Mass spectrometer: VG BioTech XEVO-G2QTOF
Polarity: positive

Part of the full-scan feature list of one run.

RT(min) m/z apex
4.16 839.293 4.1e2
4.19 821.275 3.8e2
4.19 653.153 5.2e2
4.19 671.171 3.7e2
4.19 225.148 3.4e2
4.19 315.141 3.5e2
4.19 613.206 5.0e2
4.19 130.966 4.2e2
4.19 821.289 4.2e2
4.20 595.179 8.4e2
4.20 834.299 3.5e2
4.20 158.002 6.1e2
4.20 163.038 5.9e2
4.20 315.134 5.3e2
4.20 130.009 3.4e2
4.21 821.294 4.2e2
4.22 233.118 5.2e2
4.22 163.113 3.1e2
4.23 636.251 4.3e2
4.23 414.235 3.8e2
4.23 553.112 4.0e2
4.23 233.114 4.0e2
4.24 435.163 4.3e2
4.24 613.197 3.5e2
4.24 625.174 3.5e2
4.24 706.232 3.5e2
4.25 186.957 3.6e2
4.25 301.040 4.3e2
4.25 207.136 3.5e2
4.25 450.106 8.3e2
4.25 301.033 3.8e2
4.25 636.253 3.1e2
4.26 705.236 6.7e2
4.26 450.123 6.4e2
4.27 552.108 6.2e2
4.27 109.101 5.2e2
4.27 197.117 5.3e2
4.27 169.976 3.9e2
4.28 207.140 4.3e2
4.28 151.111 7.3e2
4.28 251.126 3.7e2
4.29 511.196 5.9e2
4.29 530.209 4.3e2
4.29 493.192 3.5e2
4.29 628.165 8.6e2
4.29 193.158 4.7e2
4.30 151.115 4.6e2
4.30 233.119 3.3e2
4.30 225.149 3.4e2
4.30 236.144 8.8e2
4.30 372.212 6.1e2
4.30 255.159 5.0e2
4.30 163.042 4.1e2
4.31 611.178 6.5e2
4.31 450.113 5.7e2
4.31 483.206 4.0e2
4.31 163.038 6.5e2
4.31 135.080 3.4e2
4.32 303.049 4.7e2
4.32 511.204 4.3e2
4.32 611.167 5.1e2
4.32 225.147 3.6e2
4.32 130.967 3.2e2
4.33 637.170 5.6e2
4.33 637.140 3.8e2
4.33 655.170 7.0e2
4.33 207.134 4.6e2
4.33 650.244 5.0e2
4.34 637.158 7.0e2
4.34 650.223 6.2e2
4.34 141.089 3.2e2
4.34 236.147 5.6e2
4.34 110.019 4.0e2
4.34 655.179 3.6e2
4.34 130.964 3.2e2
4.35 655.157 4.5e2
4.35 650.235 4.3e2
4.35 130.007 3.6e2
4.35 303.055 3.1e2
4.35 173.130 3.8e2
4.36 149.133 4.5e2
4.36 484.202 3.4e2
4.36 405.130 4.8e2
4.36 128.950 3.3e2
4.36 609.169 3.5e2
4.37 149.132 6.6e2
4.37 303.049 4.6e2
4.37 609.154 3.8e2
4.37 424.117 3.2e2
4.37 134.104 8.0e2
4.37 416.264 8.0e2
4.37 173.132 6.0e2
4.37 410.164 3.5e2
4.38 405.128 5.7e2
4.38 353.189 3.3e2
4.38 288.055 6.0e2
4.38 110.020 4.3e2
4.39 405.122 5.3e2
4.40 372.216 3.1e2
4.40 163.039 5.3e2
